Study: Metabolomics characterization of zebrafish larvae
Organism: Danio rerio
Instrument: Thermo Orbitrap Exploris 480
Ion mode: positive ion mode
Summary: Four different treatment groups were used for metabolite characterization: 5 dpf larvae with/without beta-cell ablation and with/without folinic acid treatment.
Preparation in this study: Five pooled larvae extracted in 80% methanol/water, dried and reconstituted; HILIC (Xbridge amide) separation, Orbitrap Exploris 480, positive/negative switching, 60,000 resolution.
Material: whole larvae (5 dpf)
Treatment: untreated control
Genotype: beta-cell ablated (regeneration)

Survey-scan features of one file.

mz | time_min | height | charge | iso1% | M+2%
200.197 | 6.77 | 9.6e4 | - | - | -
277.093 | 6.77 | 9.4e4 | - | - | -
416.261 | 6.77 | 8.6e4 | - | - | -
352.184 | 6.77 | 8.0e4 | - | - | -
161.129 | 6.77 | 7.6e4 | - | - | -
450.245 | 6.77 | 7.5e4 | - | - | -
104.071 | 6.77 | 7.1e4 | - | - | -
139.119 | 6.78 | 6.7e5 | - | - | -
297.102 | 6.78 | 4.9e5 | 1 | 12 | -
270.120 | 6.78 | 3.6e5 | 1 | 10 | -
330.202 | 6.78 | 2.4e5 | - | - | -
122.081 | 6.78 | 1.2e5 | - | - | -
296.124 | 6.78 | 8.7e4 | - | - | -
318.106 | 6.78 | 8.2e4 | - | - | -
138.116 | 6.78 | 8.1e4 | - | - | -
230.070 | 6.78 | 6.6e4 | - | - | -
326.193 | 6.78 | 6.5e4 | - | - | -
235.050 | 6.78 | 6.3e4 | - | - | -
257.075 | 6.79 | 5.3e5 | 1 | 8 | -
133.099 | 6.79 | 2.9e5 | - | - | -
273.048 | 6.79 | 2.7e5 | - | - | -
342.170 | 6.79 | 2.0e5 | - | - | -
405.123 | 6.79 | 9.5e4 | - | - | -
267.095 | 6.79 | 9.4e4 | - | - | -
461.260 | 6.79 | 7.5e4 | - | - | -
528.397 | 6.79 | 6.7e4 | - | - | -
272.099 | 6.81 | 2.2e5 | - | - | -
126.066 | 6.81 | 1.9e5 | - | - | -
211.069 | 6.81 | 1.7e5 | - | - | -
366.187 | 6.81 | 1.5e5 | - | - | -
276.181 | 6.81 | 1.5e5 | - | - | -
255.119 | 6.81 | 1.3e5 | - | - | -
290.135 | 6.81 | 1.3e5 | - | - | -
408.180 | 6.81 | 1.1e5 | - | - | -
359.229 | 6.81 | 9.7e4 | - | - | -
233.150 | 6.81 | 8.9e4 | - | - | -
271.097 | 6.81 | 8.1e4 | - | - | -
212.197 | 6.81 | 7.7e4 | - | - | -
173.128 | 6.81 | 6.9e4 | - | - | -
256.104 | 6.82 | 4.0e5 | - | - | -
220.087 | 6.82 | 9.4e4 | - | - | -
453.195 | 6.82 | 6.8e4 | - | - | -
239.103 | 6.82 | 6.8e4 | - | - | -
189.087 | 6.83 | 2.3e5 | - | - | -
369.123 | 6.83 | 2.2e5 | 1 | 17 | -
198.105 | 6.83 | 1.2e5 | - | - | -
379.104 | 6.83 | 1.2e5 | - | - | -
338.077 | 6.83 | 7.1e4 | - | - | -
87.044 | 6.84 | 6.1e5 | - | - | -
284.233 | 6.84 | 4.7e5 | 1 | 17 | -
227.086 | 6.84 | 9.5e4 | - | - | -
169.036 | 6.84 | 7.2e4 | - | - | -
275.160 | 6.85 | 6.6e5 | 1 | 14 | -
428.124 | 6.85 | 5.6e5 | 1 | 20 | -
142.620 | 6.85 | 2.0e5 | - | - | -
450.106 | 6.85 | 1.5e5 | 1 | 26 | -
280.090 | 6.86 | 2.2e5 | - | - | -
241.082 | 6.86 | 1.5e5 | - | - | -
413.141 | 6.86 | 1.0e5 | - | - | -
242.075 | 6.86 | 6.3e4 | - | - | -
133.061 | 6.87 | 4.9e5 | - | - | -
389.203 | 6.87 | 3.2e5 | 1 | 20 | -
219.134 | 6.87 | 1.9e5 | - | - | -
147.114 | 6.87 | 7.7e4 | - | - | -
294.101 | 6.87 | 6.5e4 | - | - | -
149.080 | 6.88 | 5.1e5 | - | - | -
347.117 | 6.88 | 1.9e5 | 1 | 18 | -
199.144 | 6.88 | 1.3e5 | - | - | -
374.229 | 6.88 | 1.0e5 | - | - | -
306.081 | 6.90 | 5.7e5 | - | - | -
311.098 | 6.90 | 5.4e5 | - | - | -
203.139 | 6.90 | 4.2e5 | 1 | 11 | -
189.123 | 6.90 | 4.0e5 | 1 | 12 | -
288.112 | 6.90 | 2.1e5 | - | - | -
322.055 | 6.90 | 1.6e5 | - | - | -
317.230 | 6.90 | 1.6e5 | - | - | -
327.072 | 6.90 | 1.5e5 | - | - | -
186.112 | 6.90 | 1.5e5 | - | - | -
228.129 | 6.90 | 1.0e5 | - | - | -
477.238 | 6.90 | 9.8e4 | - | - | -
158.118 | 6.90 | 7.9e4 | - | - | -
299.118 | 6.90 | 6.5e4 | - | - | -
188.054 | 6.91 | 6.8e5 | - | - | -
475.276 | 6.91 | 2.8e5 | 1 | 27 | -
158.129 | 6.91 | 1.9e5 | - | - | -
204.028 | 6.91 | 1.4e5 | - | - | -
92.110 | 6.91 | 1.2e5 | - | - | -
130.086 | 6.91 | 1.1e5 | - | - | -
342.170 | 6.91 | 1.1e5 | - | - | -
175.071 | 6.91 | 1.0e5 | - | - | -
304.116 | 6.91 | 9.4e4 | - | - | -
199.039 | 6.91 | 8.4e4 | - | - | -
292.089 | 6.91 | 6.9e4 | - | - | -
110.071 | 6.92 | 4.5e5 | - | - | -
334.128 | 6.92 | 1.8e5 | - | - | -
167.070 | 6.92 | 1.1e5 | - | - | -
330.141 | 6.92 | 1.0e5 | - | - | -
83.086 | 6.92 | 7.8e4 | - | - | -
199.059 | 6.92 | 7.5e4 | - | - | -
371.083 | 6.92 | 7.2e4 | - | - | -
